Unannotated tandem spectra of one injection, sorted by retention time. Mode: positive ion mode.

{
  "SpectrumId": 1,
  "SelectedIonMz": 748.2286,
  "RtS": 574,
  "ms2": [[135.0037, 18.4], [171.0729, 12.5], [174.0953, 14.0], [251.1163, 15.0], [295.1099, 18.4], [297.1247, 39.2], [298.1244, 13.8], [344.1733, 16.1], [352.4182, 13.2], [365.1358, 24.1], [386.1884, 44.9], [402.2014, 13.8], [430.1848, 12.0], [581.2371, 100.0], [582.2415, 88.9], [583.2267, 13.8], [713.3984, 11.8], [748.2189, 32.9]]
}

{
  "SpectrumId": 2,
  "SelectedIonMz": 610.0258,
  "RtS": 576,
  "ms2": [[177.1123, 13.9], [291.2333, 21.8], [301.8362, 16.3], [323.8400, 16.1], [333.2113, 16.1], [365.1346, 34.5], [503.7883, 15.4], [565.9912, 13.3], [566.3274, 19.1], [574.5266, 14.6], [580.6705, 39.6], [581.0105, 13.7], [581.3443, 13.1], [581.5411, 14.6], [585.3146, 13.5], [585.6565, 13.7], [608.3389, 19.7], [610.0212, 100.0]]
}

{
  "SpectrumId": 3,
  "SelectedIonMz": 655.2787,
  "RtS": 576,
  "ms2": [[135.0014, 16.2], [179.0271, 11.6], [267.1508, 16.2], [312.3298, 11.6], [365.1340, 48.2], [397.2993, 13.1], [430.1717, 11.6], [444.1964, 15.4], [447.1727, 15.2], [490.1882, 15.5], [527.2841, 11.0], [557.1564, 18.8], [558.1589, 12.2], [616.1733, 21.4], [617.1691, 22.1], [623.2429, 27.5], [653.2856, 13.5], [655.2723, 100.0]]
}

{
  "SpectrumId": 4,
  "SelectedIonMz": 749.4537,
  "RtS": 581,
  "ms2": [[178.1176, 8.0], [276.1637, 10.4], [344.1748, 9.9], [344.2137, 13.6], [365.1326, 15.0], [371.1852, 7.8], [386.1870, 19.5], [387.1859, 19.0], [388.1859, 12.2], [454.3317, 10.5], [579.3069, 8.9], [581.2372, 29.1], [659.9695, 8.6], [705.4141, 17.6], [705.9324, 16.1], [706.4222, 9.0], [707.2980, 11.4], [749.4446, 100.0]]
}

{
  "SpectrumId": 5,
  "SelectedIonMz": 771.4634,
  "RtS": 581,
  "ms2": [[177.0594, 14.1], [196.1096, 20.0], [277.0674, 14.1], [365.1314, 64.7], [366.1442, 31.3], [373.7278, 19.1], [426.0658, 14.7], [599.9799, 15.2], [614.6440, 15.7], [727.9551, 14.3], [728.3654, 15.4], [728.4341, 14.3], [734.8654, 15.0], [742.0989, 14.1], [768.9860, 15.4], [769.2550, 15.2], [769.4749, 24.4], [771.4578, 100.0]]
}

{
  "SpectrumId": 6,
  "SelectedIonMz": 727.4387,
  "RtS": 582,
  "ms2": [[133.0861, 9.3], [166.0963, 3.9], [221.1450, 4.0], [265.1705, 4.0], [291.2272, 4.7], [365.1391, 13.9], [366.1416, 5.4], [381.1111, 4.2], [382.1068, 5.1], [383.1086, 5.9], [388.2802, 7.2], [415.2207, 4.3], [683.3893, 6.5], [683.9781, 4.3], [690.8409, 3.9], [724.9557, 9.2], [725.4572, 5.9], [727.4313, 100.0]]
}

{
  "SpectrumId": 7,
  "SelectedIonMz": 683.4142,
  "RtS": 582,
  "ms2": [[124.0770, 5.3], [133.0840, 5.9], [146.0907, 5.4], [341.2078, 11.1], [342.2146, 6.3], [343.2199, 9.7], [365.1333, 100.0], [366.1419, 24.5], [623.2343, 6.2], [639.8784, 7.6], [644.2101, 5.6], [655.2689, 6.6], [663.6453, 5.6], [680.9123, 7.3], [681.3615, 7.6], [681.4183, 8.9], [681.4532, 7.1], [683.4074, 89.6]]
}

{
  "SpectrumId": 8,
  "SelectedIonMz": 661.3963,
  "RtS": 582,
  "ms2": [[111.0716, 6.5], [133.0874, 6.2], [177.1138, 9.2], [221.1346, 12.6], [232.1391, 8.3], [343.0957, 6.9], [345.2297, 7.5], [348.9560, 6.4], [365.1351, 100.0], [366.1404, 36.6], [371.1697, 6.4], [551.8481, 6.8], [581.3442, 6.6], [625.3447, 6.9], [639.0379, 7.0], [659.3406, 6.4], [659.4172, 6.4], [661.3918, 42.7]]
}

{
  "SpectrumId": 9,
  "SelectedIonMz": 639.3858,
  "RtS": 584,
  "ms2": [[102.0678, 13.2], [155.0991, 14.5], [177.1078, 13.9], [243.1524, 12.1], [266.0647, 13.4], [278.1216, 12.1], [291.2264, 16.5], [337.1096, 18.2], [341.2096, 32.9], [355.2276, 19.5], [356.2055, 12.5], [365.1346, 41.3], [576.3120, 12.5], [601.7798, 16.5], [614.6487, 13.2], [628.3818, 13.0], [637.4240, 12.6], [639.3820, 100.0]]
}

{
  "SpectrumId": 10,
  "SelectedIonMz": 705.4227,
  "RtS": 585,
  "ms2": [[133.0798, 9.4], [184.0714, 30.6], [185.0793, 13.8], [305.1471, 11.5], [345.1520, 9.6], [365.1340, 100.0], [366.1394, 45.2], [388.2843, 11.1], [564.5999, 10.2], [639.3814, 11.8], [639.8632, 11.5], [640.3465, 10.2], [642.3978, 9.1], [644.0142, 13.8], [668.3394, 9.4], [702.9492, 9.6], [703.5839, 10.1], [705.4169, 88.2]]
}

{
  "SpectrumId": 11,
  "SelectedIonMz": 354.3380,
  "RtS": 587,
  "ms2": [[100.0749, 9.2], [101.0780, 9.2], [109.0652, 9.2], [170.0158, 13.4], [184.0747, 15.6], [186.1042, 9.8], [254.9799, 10.1], [264.2726, 9.8], [282.9282, 11.1], [297.1419, 9.8], [314.2053, 10.5], [323.1920, 9.4], [331.3140, 9.2], [336.3210, 31.5], [337.3272, 20.5], [338.3448, 11.2], [343.2801, 10.7], [354.3382, 100.0]]
}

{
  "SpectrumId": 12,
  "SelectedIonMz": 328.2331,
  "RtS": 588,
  "ms2": [[134.9991, 22.5], [153.0021, 22.5], [250.0654, 26.7], [267.2704, 20.9], [278.9753, 22.1], [284.1313, 20.9], [285.2779, 27.9], [286.3160, 22.9], [288.0461, 24.4], [288.2083, 23.3], [297.2003, 27.1], [304.1815, 24.8], [310.3176, 37.6], [317.3866, 23.3], [325.9744, 27.9], [326.1613, 41.1], [326.2182, 50.8], [328.2352, 100.0]]
}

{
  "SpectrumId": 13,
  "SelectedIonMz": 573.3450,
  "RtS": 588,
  "ms2": [[133.0821, 8.7], [155.0992, 8.3], [166.0963, 7.7], [172.1158, 9.1], [177.1135, 14.1], [225.1308, 8.3], [276.1537, 7.3], [297.1660, 7.6], [313.8862, 8.5], [436.1979, 7.6], [510.7733, 7.3], [549.7931, 8.7], [563.3429, 7.8], [569.8851, 8.6], [570.6324, 7.8], [570.9545, 9.9], [571.6110, 8.1], [573.3383, 100.0]]
}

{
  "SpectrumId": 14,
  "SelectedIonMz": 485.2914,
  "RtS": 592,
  "ms2": [[165.0898, 14.7], [172.1157, 14.2], [190.1495, 15.6], [237.1631, 16.1], [243.1493, 13.7], [274.9116, 13.5], [341.3076, 15.4], [357.7585, 14.4], [362.9417, 13.2], [368.0515, 18.0], [383.1518, 13.2], [401.1646, 14.9], [430.9433, 15.6], [442.2832, 14.2], [463.2906, 22.1], [481.2557, 13.0], [483.4499, 13.2], [485.2890, 100.0]]
}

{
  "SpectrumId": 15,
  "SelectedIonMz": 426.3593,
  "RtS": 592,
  "ms2": [[116.0510, 11.1], [121.1089, 11.1], [174.9445, 9.9], [200.0054, 11.0], [205.1150, 7.9], [240.9695, 7.8], [263.9782, 8.4], [319.0836, 9.7], [320.9669, 7.8], [367.1624, 7.8], [375.1526, 8.3], [397.2357, 8.4], [403.9554, 7.8], [404.2035, 8.7], [405.2004, 7.9], [407.3666, 8.4], [424.7562, 8.4], [426.3568, 100.0]]
}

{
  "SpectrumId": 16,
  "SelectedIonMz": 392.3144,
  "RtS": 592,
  "ms2": [[172.1183, 11.2], [236.9609, 10.9], [243.0872, 14.9], [260.0545, 12.7], [296.7304, 12.0], [300.7825, 12.5], [300.9413, 12.3], [325.1521, 10.7], [339.0015, 12.2], [340.0209, 10.7], [348.0049, 14.9], [348.0495, 11.2], [349.0069, 14.6], [351.0148, 10.7], [369.0181, 13.1], [372.2787, 12.0], [390.2956, 19.9], [392.3139, 100.0]]
}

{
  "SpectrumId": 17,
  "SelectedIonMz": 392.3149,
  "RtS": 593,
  "ms2": [[120.9753, 7.4], [163.0581, 7.3], [232.9616, 7.8], [233.0436, 9.0], [277.9159, 7.3], [279.9734, 7.4], [313.2170, 7.3], [317.0959, 16.8], [348.0049, 7.8], [349.0035, 7.7], [349.1802, 12.2], [355.9464, 7.2], [371.1697, 9.6], [371.7834, 8.8], [380.2704, 7.6], [388.2749, 8.0], [390.2947, 15.1], [392.3135, 100.0]]
}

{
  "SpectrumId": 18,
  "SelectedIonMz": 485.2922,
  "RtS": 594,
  "ms2": [[173.0752, 12.9], [183.1027, 8.1], [189.0779, 7.2], [206.0966, 8.8], [208.0956, 8.5], [345.0927, 7.3], [351.1676, 7.8], [401.1671, 10.0], [405.1922, 7.1], [441.2707, 9.7], [442.2202, 7.1], [444.3236, 6.9], [466.2895, 11.0], [472.5027, 7.1], [474.2867, 7.7], [482.8153, 7.6], [483.1696, 8.2], [485.2858, 100.0]]
}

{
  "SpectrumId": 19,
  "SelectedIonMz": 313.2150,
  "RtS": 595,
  "ms2": [[137.0998, 15.4], [155.1462, 13.1], [161.1295, 10.9], [187.1209, 10.4], [194.9851, 16.8], [204.1027, 11.3], [213.1762, 12.9], [227.1478, 12.1], [245.2266, 11.3], [246.1499, 10.2], [254.2589, 10.4], [263.2392, 20.7], [278.0950, 12.1], [297.2756, 12.5], [299.2558, 15.6], [300.1787, 11.7], [300.2752, 11.5], [313.2136, 100.0]]
}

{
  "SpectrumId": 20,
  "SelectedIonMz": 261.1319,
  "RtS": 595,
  "ms2": [[111.1135, 5.2], [134.1010, 12.4], [150.9460, 9.0], [165.1153, 11.1], [169.0511, 11.1], [172.1209, 9.0], [178.9657, 18.1], [203.1422, 8.8], [208.1014, 14.4], [222.1842, 11.3], [223.2118, 6.8], [228.9390, 9.7], [239.1316, 13.8], [245.2300, 9.9], [252.9658, 11.1], [258.2859, 5.2], [261.1298, 100.0]]
}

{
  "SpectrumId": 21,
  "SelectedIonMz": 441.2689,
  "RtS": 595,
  "ms2": [[116.0574, 8.8], [119.0849, 8.7], [133.1027, 9.3], [146.0810, 18.9], [184.0762, 8.4], [188.1022, 11.8], [235.0621, 8.2], [253.9416, 9.4], [294.0554, 10.2], [320.9168, 9.0], [339.6575, 10.2], [371.1661, 8.7], [373.1737, 10.2], [397.2197, 9.0], [402.0303, 9.7], [410.2716, 9.1], [438.7617, 9.3], [441.2656, 100.0]]
}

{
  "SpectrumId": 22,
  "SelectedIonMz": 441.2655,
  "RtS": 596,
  "ms2": [[133.1027, 11.4], [146.0834, 10.8], [157.0757, 10.8], [213.1093, 14.6], [230.1783, 11.0], [255.0655, 11.2], [256.8900, 10.2], [272.1926, 11.0], [292.2256, 11.0], [311.1102, 10.2], [312.9699, 12.4], [368.0130, 14.8], [391.0718, 15.2], [413.0941, 11.8], [438.2574, 13.2], [438.3324, 11.8], [438.7491, 11.6], [441.2669, 100.0]]
}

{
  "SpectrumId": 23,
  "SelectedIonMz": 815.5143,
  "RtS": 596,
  "ms2": [[119.0849, 10.7], [184.0771, 10.9], [243.9349, 9.6], [397.1363, 15.3], [434.1632, 9.8], [472.1523, 9.4], [483.0121, 11.5], [614.2093, 9.0], [619.1613, 9.8], [655.3806, 9.4], [656.6365, 11.7], [661.8465, 9.2], [676.8693, 9.2], [745.2350, 9.4], [768.0073, 10.2], [804.6645, 9.8], [813.6711, 9.2], [815.5148, 100.0]]
}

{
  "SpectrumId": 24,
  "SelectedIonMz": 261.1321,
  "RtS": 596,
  "ms2": [[97.9925, 6.9], [131.0078, 14.1], [150.1231, 9.8], [159.1189, 7.9], [164.0761, 7.2], [184.9439, 5.4], [203.1444, 10.0], [216.1210, 11.6], [220.9311, 8.4], [229.9307, 8.3], [231.0759, 10.4], [244.1152, 9.0], [259.2841, 9.1], [261.1295, 100.0]]
}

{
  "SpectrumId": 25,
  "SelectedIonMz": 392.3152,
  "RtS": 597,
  "ms2": [[123.0372, 9.0], [131.0807, 8.2], [143.9958, 7.8], [185.9497, 8.3], [220.1686, 9.0], [226.9139, 7.9], [229.9217, 9.3], [233.0708, 9.1], [257.0751, 8.6], [264.0169, 7.9], [286.9931, 9.7], [297.9931, 7.6], [330.9046, 8.5], [340.9277, 8.6], [377.6737, 7.8], [386.8604, 8.3], [390.2026, 11.2], [392.3138, 100.0]]
}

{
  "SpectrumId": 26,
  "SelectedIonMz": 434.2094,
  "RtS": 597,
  "ms2": [[171.0703, 8.4], [203.9935, 8.4], [223.8217, 9.0], [330.1283, 9.6], [344.1396, 18.4], [345.1443, 17.8], [358.1561, 26.9], [359.1610, 24.3], [360.1682, 8.8], [386.1438, 27.2], [387.1496, 12.1], [390.1410, 9.3], [404.1602, 72.0], [405.1617, 25.9], [419.1793, 12.5], [420.1843, 9.6], [432.2537, 8.5], [434.2067, 100.0]]
}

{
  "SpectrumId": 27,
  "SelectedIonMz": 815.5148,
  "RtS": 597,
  "ms2": [[184.0718, 10.5], [185.0782, 7.5], [265.2601, 6.9], [353.2592, 7.4], [365.9734, 6.8], [435.2089, 5.9], [447.5302, 6.4], [478.9399, 6.7], [495.8549, 8.1], [581.6223, 5.9], [644.0430, 6.0], [747.8441, 5.8], [767.2299, 5.8], [768.9318, 5.8], [778.4565, 6.1], [795.9100, 5.8], [813.6830, 10.0], [815.5137, 100.0]]
}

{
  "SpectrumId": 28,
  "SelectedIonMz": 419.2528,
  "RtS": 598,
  "ms2": [[127.1528, 13.6], [149.0272, 22.9], [150.1353, 10.6], [156.1418, 11.1], [166.9617, 9.7], [215.1479, 10.2], [227.1718, 10.2], [232.1966, 10.4], [233.0678, 11.1], [265.2666, 9.9], [287.9514, 12.2], [326.0066, 12.9], [332.9532, 9.7], [357.1675, 10.8], [361.1882, 13.8], [384.2890, 9.5], [395.9356, 10.0], [419.2487, 100.0]]
}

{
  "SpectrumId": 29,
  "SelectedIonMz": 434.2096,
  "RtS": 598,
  "ms2": [[297.1179, 4.0], [316.1523, 4.8], [328.1193, 4.0], [331.1242, 4.1], [344.1393, 24.9], [345.1432, 10.8], [358.1524, 9.0], [359.1609, 10.8], [373.1822, 8.4], [386.1486, 20.0], [387.1490, 8.4], [389.1370, 5.7], [404.1602, 78.7], [405.1597, 24.6], [406.1653, 5.7], [416.1880, 6.3], [419.1821, 12.3], [434.2068, 100.0]]
}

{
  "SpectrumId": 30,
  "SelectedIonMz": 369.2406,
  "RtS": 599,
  "ms2": [[225.1456, 16.2], [270.1346, 14.2], [275.1557, 13.5], [292.0862, 13.5], [299.0970, 15.1], [302.9365, 13.5], [309.9459, 14.0], [311.2050, 13.5], [317.2784, 14.4], [318.2947, 16.2], [327.2303, 30.0], [335.2930, 25.6], [347.0142, 15.8], [349.0035, 14.0], [350.0943, 15.8], [352.1790, 15.3], [352.3141, 26.8], [369.2408, 100.0]]
}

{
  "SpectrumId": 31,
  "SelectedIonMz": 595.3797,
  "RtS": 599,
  "ms2": [[107.9684, 9.1], [123.0637, 9.9], [251.1163, 12.9], [263.9199, 9.4], [298.1512, 9.4], [305.2409, 10.7], [343.1273, 9.1], [411.9462, 9.6], [416.2040, 9.1], [428.2165, 10.8], [482.1421, 9.6], [499.9626, 11.1], [506.1224, 11.9], [523.2295, 14.7], [567.2203, 40.1], [568.2079, 20.0], [569.2910, 9.3], [595.3806, 100.0]]
}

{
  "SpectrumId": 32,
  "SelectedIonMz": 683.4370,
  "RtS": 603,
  "ms2": [[170.0877, 1.8], [171.0650, 2.1], [265.1660, 1.7], [271.1461, 1.6], [327.2296, 9.4], [328.2298, 4.8], [341.2903, 1.8], [364.9385, 1.5], [380.2577, 1.6], [381.1742, 1.9], [383.3103, 1.5], [439.9213, 1.6], [493.5972, 1.7], [519.9789, 1.7], [525.2018, 1.7], [597.3188, 2.8], [617.1326, 1.7], [683.4316, 100.0]]
}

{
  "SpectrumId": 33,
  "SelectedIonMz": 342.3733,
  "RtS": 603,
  "ms2": [[105.0396, 7.1], [143.0016, 6.1], [163.0767, 7.3], [172.1678, 6.5], [174.1850, 21.0], [177.1227, 6.5], [188.9465, 8.3], [197.9223, 6.1], [198.2304, 8.1], [228.2258, 7.8], [230.2464, 11.6], [277.2526, 7.0], [297.2034, 6.5], [300.2131, 7.6], [300.3545, 7.0], [324.3291, 6.2], [331.2304, 7.1], [342.3730, 100.0]]
}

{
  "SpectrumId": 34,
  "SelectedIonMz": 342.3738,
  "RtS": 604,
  "ms2": [[145.0940, 5.1], [163.0722, 10.6], [174.1836, 9.1], [202.0425, 5.4], [204.1015, 6.6], [212.2370, 5.3], [230.2457, 9.7], [230.9489, 5.9], [231.2575, 5.4], [234.9706, 5.3], [254.9321, 5.3], [270.1443, 5.2], [283.2673, 5.8], [284.2586, 5.3], [296.3361, 6.6], [310.3161, 7.9], [340.1910, 5.6], [342.3731, 100.0]]
}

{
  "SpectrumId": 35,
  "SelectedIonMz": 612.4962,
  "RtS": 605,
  "ms2": [[216.9205, 7.4], [227.1748, 6.1], [308.2517, 9.8], [325.2127, 12.6], [326.2204, 6.0], [327.2292, 100.0], [328.2278, 50.4], [330.7598, 7.4], [396.3515, 7.2], [397.8823, 6.8], [503.2833, 6.3], [556.2137, 6.1], [557.1691, 12.7], [567.3126, 6.8], [590.3130, 6.4], [590.9998, 7.1], [609.8373, 6.1], [610.7419, 6.1]]
}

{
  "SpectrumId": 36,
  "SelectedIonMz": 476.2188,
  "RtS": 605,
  "ms2": [[134.9227, 61.8], [157.0957, 61.8], [163.0021, 60.9], [173.0778, 100.0], [200.1010, 58.2], [222.1100, 60.9], [268.9778, 52.8], [271.1102, 50.9], [320.9846, 52.8], [330.0471, 50.9], [358.1894, 57.3], [414.1425, 77.3], [432.1792, 72.7], [434.2614, 53.7], [435.2621, 61.8], [441.7557, 53.7], [446.2110, 73.7], [447.2072, 66.4]]
}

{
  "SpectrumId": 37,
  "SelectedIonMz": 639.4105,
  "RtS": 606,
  "ms2": [[168.0152, 1.8], [188.0668, 2.0], [215.0809, 1.9], [227.1239, 1.8], [253.0672, 2.0], [308.2386, 1.9], [323.2099, 1.8], [327.2257, 5.3], [337.1038, 2.4], [339.1868, 1.8], [354.2363, 1.7], [370.1735, 2.3], [428.0767, 1.7], [498.3755, 2.3], [553.3182, 1.8], [619.3152, 1.9], [637.8310, 2.0], [639.4065, 100.0]]
}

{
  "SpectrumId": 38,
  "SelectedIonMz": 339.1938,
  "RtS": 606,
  "ms2": [[101.9381, 9.8], [121.0957, 8.6], [141.9565, 10.1], [174.0033, 9.1], [186.9169, 11.0], [191.1745, 10.5], [217.0877, 11.0], [226.0455, 9.5], [230.2509, 13.3], [291.1551, 9.3], [293.0667, 9.0], [295.1110, 10.6], [318.1031, 9.1], [320.3432, 8.4], [321.2094, 9.3], [337.1056, 13.7], [337.2617, 27.0], [339.1913, 100.0]]
}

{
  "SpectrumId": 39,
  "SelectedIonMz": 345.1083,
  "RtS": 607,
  "ms2": [[156.0897, 2.3], [156.1376, 28.5], [157.1394, 2.6], [163.0835, 2.5], [199.1142, 2.7], [215.1772, 2.6], [225.8511, 2.3], [228.9000, 3.8], [265.9479, 2.4], [287.0000, 2.7], [302.9644, 2.9], [303.2278, 2.6], [311.2579, 2.6], [323.0132, 2.3], [323.3889, 2.2], [342.3631, 6.9], [343.2246, 12.2], [345.1062, 100.0]]
}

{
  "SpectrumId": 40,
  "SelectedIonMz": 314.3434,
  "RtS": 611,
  "ms2": [[109.1046, 6.5], [135.0014, 6.8], [142.0845, 7.4], [145.0626, 8.5], [149.0570, 7.4], [163.1470, 10.0], [173.1276, 9.6], [184.0708, 10.1], [212.1025, 8.6], [228.0997, 7.2], [240.1021, 10.3], [242.1262, 10.1], [257.1996, 7.0], [268.2994, 7.4], [272.1500, 7.6], [284.1312, 6.8], [303.0994, 7.2], [314.3394, 100.0]]
}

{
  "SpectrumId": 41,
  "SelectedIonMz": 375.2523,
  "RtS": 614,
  "ms2": [[127.0339, 5.8], [134.9991, 6.7], [149.0182, 12.6], [171.1223, 7.4], [180.9226, 5.5], [204.0845, 6.6], [226.9319, 5.8], [236.0610, 5.5], [241.9497, 6.2], [247.9988, 5.8], [259.9774, 7.5], [275.1954, 6.8], [294.8956, 6.8], [320.9918, 6.2], [331.2595, 5.5], [353.1957, 7.3], [355.1995, 6.2], [375.2509, 100.0]]
}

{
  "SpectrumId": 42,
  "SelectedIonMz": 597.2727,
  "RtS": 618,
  "ms2": [[143.1065, 12.9], [163.0912, 10.5], [207.0493, 12.9], [257.9440, 10.9], [287.1484, 13.3], [385.1598, 10.5], [389.1147, 12.4], [400.1328, 11.3], [445.1928, 12.0], [523.2222, 19.2], [534.5938, 13.7], [538.1013, 11.5], [567.2195, 81.2], [567.3130, 13.5], [568.2230, 49.5], [569.2267, 14.8], [595.3826, 65.4], [597.2728, 100.0]]
}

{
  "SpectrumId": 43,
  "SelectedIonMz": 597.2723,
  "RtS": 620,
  "ms2": [[136.0046, 10.7], [199.2041, 12.0], [258.1486, 9.7], [327.2327, 36.2], [338.1411, 11.3], [414.1855, 10.5], [493.2000, 9.9], [505.2234, 10.4], [509.2278, 11.3], [523.2224, 12.0], [545.8665, 10.7], [549.2358, 11.3], [555.2291, 10.0], [567.2199, 56.1], [568.2208, 16.8], [578.3494, 10.2], [595.3775, 76.5], [597.2702, 100.0]]
}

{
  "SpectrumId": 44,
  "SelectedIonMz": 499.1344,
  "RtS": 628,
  "ms2": [[196.1040, 8.3], [211.1791, 14.5], [218.9538, 8.5], [252.0054, 23.1], [294.0590, 7.6], [295.1383, 7.5], [299.8893, 7.1], [310.0092, 12.0], [311.0173, 7.2], [325.2454, 8.1], [355.2634, 7.5], [404.1515, 7.5], [445.0247, 7.5], [455.8629, 7.8], [481.4304, 7.4], [496.7952, 8.1], [497.1476, 7.4], [499.1311, 100.0]]
}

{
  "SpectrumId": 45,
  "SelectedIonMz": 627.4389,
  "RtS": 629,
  "ms2": [[323.1927, 8.5], [325.2144, 19.0], [326.2225, 7.2], [327.2287, 100.0], [328.2288, 13.2], [361.1733, 10.4], [368.2501, 7.1], [396.8987, 9.9], [404.1875, 8.4], [418.8867, 7.1], [526.7906, 8.1], [542.9965, 7.1], [571.1923, 8.8], [572.1582, 7.5], [623.0278, 10.1], [624.0314, 9.5], [624.3575, 7.7], [625.0475, 10.5]]
}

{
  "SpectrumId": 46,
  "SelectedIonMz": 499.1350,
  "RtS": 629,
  "ms2": [[104.9887, 7.4], [212.2475, 8.3], [281.1169, 7.0], [296.1582, 5.7], [297.0013, 7.8], [310.0116, 9.2], [311.0276, 6.1], [312.0344, 5.8], [338.7597, 5.9], [343.9922, 6.4], [360.2549, 6.2], [368.2348, 6.7], [411.1794, 5.9], [425.7330, 5.8], [426.8178, 6.6], [435.3587, 5.7], [496.3739, 5.7], [499.1317, 100.0]]
}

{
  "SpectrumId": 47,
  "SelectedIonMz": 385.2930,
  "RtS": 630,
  "ms2": [[158.9270, 12.2], [187.0693, 12.2], [199.9604, 10.3], [203.1474, 11.3], [220.0300, 10.1], [226.1353, 10.7], [230.1845, 10.7], [244.9214, 11.1], [286.0399, 12.4], [327.2278, 48.2], [328.2345, 13.4], [345.2325, 13.6], [361.2376, 14.5], [365.0643, 11.7], [368.3112, 10.7], [383.2523, 11.1], [383.3224, 12.8], [385.2893, 100.0]]
}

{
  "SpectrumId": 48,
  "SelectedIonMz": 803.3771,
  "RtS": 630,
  "ms2": [[177.1335, 13.5], [266.0388, 13.5], [308.0151, 14.6], [308.0500, 13.7], [310.0232, 14.4], [328.2385, 14.8], [330.9193, 11.8], [385.2340, 12.8], [439.8675, 12.3], [440.1248, 12.5], [483.2224, 14.1], [497.9759, 13.5], [499.1313, 100.0], [500.1330, 43.2], [501.1235, 27.4], [603.7540, 12.1], [630.8190, 12.8], [686.7396, 16.0]]
}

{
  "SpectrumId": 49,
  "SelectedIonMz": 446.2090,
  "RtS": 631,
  "ms2": [[238.1141, 10.7], [327.1492, 25.5], [328.1398, 20.8], [329.1477, 9.8], [343.1729, 14.4], [344.1749, 13.5], [357.1447, 17.6], [358.1530, 19.3], [371.1683, 9.5], [372.1698, 23.0], [403.1905, 24.6], [414.1818, 15.8], [416.1633, 10.9], [418.2068, 16.5], [429.1870, 11.6], [431.1813, 11.6], [443.3313, 10.1], [446.2062, 100.0]]
}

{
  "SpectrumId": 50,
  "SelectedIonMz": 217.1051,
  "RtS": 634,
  "ms2": [[120.0621, 8.9], [131.9732, 6.1], [135.0037, 6.4], [146.0955, 7.0], [150.0208, 6.6], [157.0159, 5.7], [158.0201, 4.7], [169.0641, 5.1], [171.1172, 7.0], [177.9820, 4.6], [182.0605, 4.8], [185.0469, 6.4], [195.0741, 8.7], [199.0580, 4.6], [203.0551, 5.9], [209.0816, 5.6], [213.0780, 5.7], [217.1033, 100.0]]
}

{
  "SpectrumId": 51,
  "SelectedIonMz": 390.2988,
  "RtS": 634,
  "ms2": [[149.0239, 17.3], [221.9055, 9.8], [231.9845, 9.7], [239.1440, 9.2], [259.9903, 9.5], [291.9597, 10.3], [307.1529, 10.2], [308.0569, 8.4], [325.2070, 10.3], [355.1396, 11.6], [357.0737, 10.5], [358.0069, 10.6], [369.0677, 10.3], [370.1964, 9.4], [371.7604, 9.1], [374.1433, 8.6], [380.2618, 8.9], [390.2951, 100.0]]
}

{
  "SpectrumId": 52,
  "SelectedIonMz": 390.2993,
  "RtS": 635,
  "ms2": [[149.0206, 7.1], [172.1114, 6.2], [202.0851, 6.5], [244.0718, 6.7], [244.1216, 6.6], [259.9936, 5.9], [267.0687, 6.7], [271.0448, 6.1], [279.1449, 5.7], [290.0729, 5.6], [291.1348, 6.2], [340.0833, 9.4], [349.2237, 6.2], [360.0131, 6.5], [370.2195, 6.3], [370.7634, 6.9], [371.7689, 5.6], [390.2984, 100.0]]
}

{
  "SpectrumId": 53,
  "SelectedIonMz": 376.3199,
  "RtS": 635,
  "ms2": [[97.1041, 15.2], [175.9541, 14.3], [186.0499, 12.2], [190.9105, 13.6], [195.0992, 15.4], [196.1123, 10.6], [210.1275, 10.9], [295.2050, 12.7], [304.0635, 12.0], [315.2345, 11.5], [320.1545, 13.8], [321.1987, 11.1], [328.1843, 12.2], [333.2766, 11.5], [337.1699, 14.0], [366.2630, 14.9], [374.2704, 11.5], [376.3163, 100.0]]
}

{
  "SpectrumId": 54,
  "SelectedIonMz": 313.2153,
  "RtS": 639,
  "ms2": [[133.9813, 10.4], [154.9901, 9.6], [162.0887, 9.6], [174.8944, 6.8], [214.9116, 9.6], [218.9567, 10.2], [219.2130, 7.0], [247.1377, 10.0], [261.9225, 8.2], [267.1728, 12.1], [270.1919, 7.7], [270.9236, 6.1], [271.1922, 7.0], [292.9679, 8.4], [295.1897, 7.1], [300.1409, 13.2], [311.1946, 8.2], [313.2113, 100.0]]
}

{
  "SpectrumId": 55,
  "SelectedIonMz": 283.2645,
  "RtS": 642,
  "ms2": [[144.0891, 16.2], [203.8886, 13.0], [225.1250, 17.7], [241.1582, 14.8], [250.1537, 17.4], [252.1407, 13.6], [265.1956, 9.6], [265.2669, 13.6], [281.2104, 14.5], [283.2620, 100.0]]
}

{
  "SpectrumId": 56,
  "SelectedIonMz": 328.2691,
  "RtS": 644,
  "ms2": [[147.0786, 92.2], [171.0782, 73.4], [210.1882, 73.4], [228.0547, 59.4], [236.2354, 100.0], [238.2586, 59.4], [249.2227, 82.8], [250.0560, 60.9], [258.0974, 68.8], [261.0697, 93.8], [281.0634, 64.1], [283.0856, 76.6], [284.2219, 65.6], [286.2790, 81.3], [286.3050, 82.8], [320.2757, 76.6], [326.2069, 81.3], [326.3698, 70.3]]
}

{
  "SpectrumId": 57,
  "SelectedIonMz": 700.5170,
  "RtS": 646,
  "ms2": [[165.1691, 13.5], [184.0733, 100.0], [218.9478, 10.8], [293.0837, 11.4], [322.2732, 11.2], [327.2368, 11.6], [376.2017, 12.7], [378.3045, 10.2], [386.1836, 10.8], [398.2200, 11.2], [399.1964, 10.6], [401.2275, 16.9], [405.1563, 12.0], [563.5393, 16.1], [565.1296, 10.4], [586.2923, 11.4], [654.4896, 12.3], [682.2823, 12.5]]
}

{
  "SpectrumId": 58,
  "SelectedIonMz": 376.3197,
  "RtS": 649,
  "ms2": [[169.9840, 6.5], [195.0658, 4.7], [198.9008, 4.8], [198.9233, 3.9], [203.0878, 6.1], [213.0833, 4.2], [238.0497, 3.9], [250.9001, 4.6], [286.0769, 5.7], [287.2361, 5.4], [313.1180, 5.0], [314.2142, 4.1], [331.2198, 4.5], [337.1609, 4.0], [360.1490, 4.6], [360.1982, 5.7], [374.2820, 8.9], [376.3167, 100.0]]
}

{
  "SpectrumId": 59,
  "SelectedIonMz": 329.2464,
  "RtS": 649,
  "ms2": [[133.9882, 5.7], [160.1235, 6.9], [169.1936, 7.1], [202.9546, 5.5], [247.8986, 5.0], [250.0654, 5.7], [271.2447, 10.2], [283.1292, 7.7], [286.3072, 13.2], [287.0877, 6.5], [296.1205, 7.0], [297.1419, 7.3], [307.2192, 6.4], [307.6938, 6.8], [310.3001, 5.3], [327.1864, 5.2], [327.2303, 52.0], [329.2462, 100.0]]
}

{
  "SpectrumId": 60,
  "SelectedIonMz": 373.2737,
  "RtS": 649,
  "ms2": [[143.0184, 59.3], [186.0146, 58.0], [227.0310, 69.1], [246.9250, 58.0], [252.9375, 76.6], [269.2294, 60.5], [318.9947, 75.3], [322.8988, 67.9], [330.2534, 81.5], [333.2040, 65.4], [339.9935, 74.1], [348.0013, 79.0], [348.9969, 83.9], [352.9415, 61.7], [358.3121, 59.3], [370.7635, 64.2], [371.3193, 65.4], [373.2689, 100.0]]
}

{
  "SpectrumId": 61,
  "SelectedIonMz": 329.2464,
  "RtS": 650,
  "ms2": [[121.1002, 8.5], [135.1171, 8.6], [136.9275, 7.0], [155.9927, 9.1], [167.1856, 7.9], [239.8987, 9.1], [242.0458, 7.0], [250.0646, 7.4], [253.1939, 7.9], [257.0755, 10.2], [271.2518, 8.2], [286.3169, 11.2], [287.0101, 10.6], [297.1213, 11.1], [307.9697, 8.3], [313.1603, 8.5], [327.2298, 78.3], [329.2437, 100.0]]
}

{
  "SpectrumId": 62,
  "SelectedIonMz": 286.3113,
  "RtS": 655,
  "ms2": [[116.0553, 6.6], [122.1053, 8.1], [123.1146, 8.3], [135.0778, 6.5], [145.0975, 7.0], [150.1354, 7.2], [151.1173, 7.4], [155.0917, 6.6], [159.1127, 7.0], [195.9953, 6.9], [203.1417, 7.2], [236.9670, 6.3], [250.1693, 7.6], [253.1907, 6.5], [267.9509, 7.9], [268.2604, 6.4], [269.2188, 7.3], [286.3088, 100.0]]
}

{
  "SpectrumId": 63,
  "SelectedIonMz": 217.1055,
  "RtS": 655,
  "ms2": [[131.9549, 13.9], [173.0177, 12.4], [175.0024, 4.8], [176.9719, 9.5], [192.9784, 11.2], [193.1084, 11.6], [198.0485, 9.1], [210.9448, 7.2], [212.9468, 9.9], [215.1714, 11.4], [217.1040, 100.0]]
}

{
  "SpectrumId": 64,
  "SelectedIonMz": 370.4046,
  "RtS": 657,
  "ms2": [[105.0723, 10.8], [109.1026, 8.8], [185.2094, 11.1], [192.8927, 11.5], [202.1162, 9.0], [203.1389, 11.3], [221.1561, 10.6], [222.1843, 9.9], [228.2290, 9.2], [230.2450, 23.3], [286.3126, 11.3], [298.9423, 8.7], [327.2273, 22.4], [339.0015, 9.0], [348.9969, 9.2], [360.0206, 9.7], [368.3334, 8.7], [370.4025, 100.0]]
}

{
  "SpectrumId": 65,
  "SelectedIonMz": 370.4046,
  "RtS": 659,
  "ms2": [[184.2076, 10.4], [198.9711, 8.9], [199.1058, 9.6], [202.2199, 8.6], [229.9159, 9.1], [230.2491, 20.3], [231.2516, 10.6], [262.9673, 11.1], [307.2787, 8.9], [327.2304, 24.1], [328.1917, 8.9], [329.2480, 17.7], [329.9987, 10.4], [349.0417, 10.6], [353.3942, 10.7], [358.0076, 11.2], [358.2105, 9.4], [370.4051, 100.0]]
}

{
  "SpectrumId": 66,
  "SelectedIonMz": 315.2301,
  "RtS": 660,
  "ms2": [[128.0634, 7.5], [131.0626, 7.1], [149.0576, 8.8], [176.9322, 6.3], [191.9127, 7.1], [230.0939, 6.0], [232.9525, 10.0], [237.0252, 6.3], [238.9779, 7.8], [247.9456, 12.0], [268.9388, 8.1], [281.9416, 12.3], [297.2242, 8.6], [300.0030, 8.1], [312.1644, 8.5], [313.1743, 7.8], [313.2131, 7.5], [315.2296, 100.0]]
}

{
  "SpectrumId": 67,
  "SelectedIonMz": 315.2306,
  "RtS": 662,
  "ms2": [[107.0872, 8.7], [117.9972, 11.4], [158.9295, 11.6], [159.1102, 12.7], [207.1981, 10.6], [209.1276, 9.6], [213.1617, 9.1], [225.0561, 12.5], [230.8552, 8.7], [245.2298, 13.3], [247.1314, 11.6], [257.1454, 12.5], [267.1793, 13.1], [269.3011, 10.2], [270.1706, 10.8], [280.1399, 9.1], [288.1710, 13.3], [315.2277, 100.0]]
}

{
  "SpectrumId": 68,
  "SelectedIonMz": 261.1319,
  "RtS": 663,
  "ms2": [[109.0984, 5.4], [112.9864, 9.6], [135.0060, 9.8], [174.0165, 5.3], [207.0893, 7.2], [208.9234, 7.4], [217.1933, 6.7], [219.0185, 5.9], [219.1241, 9.9], [222.9889, 4.0], [235.8715, 13.1], [259.1054, 8.3], [259.1567, 9.0], [259.2854, 8.0], [261.1299, 100.0]]
}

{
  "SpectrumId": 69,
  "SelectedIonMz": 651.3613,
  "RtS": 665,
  "ms2": [[156.1387, 14.9], [157.1452, 5.0], [163.1471, 4.7], [184.0736, 4.7], [240.0590, 5.4], [327.2282, 12.8], [328.2383, 5.4], [329.2475, 24.0], [339.0015, 5.9], [345.1064, 100.0], [346.1080, 27.6], [347.1050, 7.2], [380.1068, 4.8], [428.1304, 6.0], [434.1346, 4.4], [465.6712, 4.6], [506.2392, 4.7], [648.3944, 5.1]]
}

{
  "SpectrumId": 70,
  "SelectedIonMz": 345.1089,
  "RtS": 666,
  "ms2": [[100.0741, 1.3], [136.0115, 1.3], [156.1378, 23.1], [156.1668, 1.4], [157.1417, 1.5], [199.1451, 1.0], [229.9279, 1.2], [233.1560, 1.0], [254.1099, 1.2], [256.2335, 1.3], [259.2272, 1.1], [311.2263, 1.5], [316.1469, 1.0], [324.2126, 1.4], [333.2112, 1.4], [343.1474, 1.2], [343.2174, 1.1], [345.1065, 100.0]]
}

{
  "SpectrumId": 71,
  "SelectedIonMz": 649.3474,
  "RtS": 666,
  "ms2": [[100.0752, 5.0], [135.0107, 4.9], [156.1401, 13.2], [201.0171, 5.3], [278.1781, 6.6], [293.1724, 4.9], [304.9595, 4.9], [325.2108, 5.4], [327.2299, 15.5], [328.2336, 7.4], [329.2434, 18.4], [345.1065, 100.0], [346.1097, 22.5], [347.1068, 9.0], [348.1099, 4.9], [366.8955, 4.9], [449.8490, 6.4], [499.2379, 7.5]]
}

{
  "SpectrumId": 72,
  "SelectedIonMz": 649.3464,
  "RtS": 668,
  "ms2": [[156.1393, 5.8], [157.1406, 11.1], [226.9439, 5.7], [234.8517, 6.4], [325.1591, 5.6], [325.2345, 7.1], [327.1971, 5.6], [327.2309, 13.3], [329.1295, 6.0], [329.2427, 9.6], [345.1054, 100.0], [345.1631, 6.9], [346.1087, 12.0], [347.0994, 10.2], [347.1963, 7.0], [363.1312, 5.5], [366.1410, 5.5], [394.9265, 6.0]]
}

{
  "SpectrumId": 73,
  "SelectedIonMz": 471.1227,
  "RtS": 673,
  "ms2": [[116.0523, 26.6], [118.0468, 4.3], [172.1158, 67.1], [173.1176, 11.0], [177.1624, 3.9], [185.9819, 3.2], [215.0982, 3.6], [216.8970, 3.5], [225.1515, 3.0], [284.1813, 3.5], [285.2592, 3.7], [299.0039, 3.2], [356.0744, 8.9], [416.3119, 3.0], [452.7318, 3.1], [468.3414, 3.6], [469.3099, 4.3], [471.1198, 100.0]]
}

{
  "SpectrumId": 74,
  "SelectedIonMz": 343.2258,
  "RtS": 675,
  "ms2": [[134.8372, 6.1], [146.0569, 7.2], [149.1177, 6.5], [157.1480, 12.7], [164.0811, 6.0], [212.8914, 5.8], [227.1927, 7.2], [247.1844, 5.4], [251.1868, 6.6], [279.0748, 6.9], [285.2189, 7.3], [285.2996, 6.4], [296.9290, 7.8], [303.1859, 6.5], [322.9342, 6.5], [324.1800, 5.4], [341.2125, 11.9], [343.2237, 100.0]]
}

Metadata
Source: Streptococcus sobrinus
Mass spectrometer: maXis
Material: biofilm extract
Dataset: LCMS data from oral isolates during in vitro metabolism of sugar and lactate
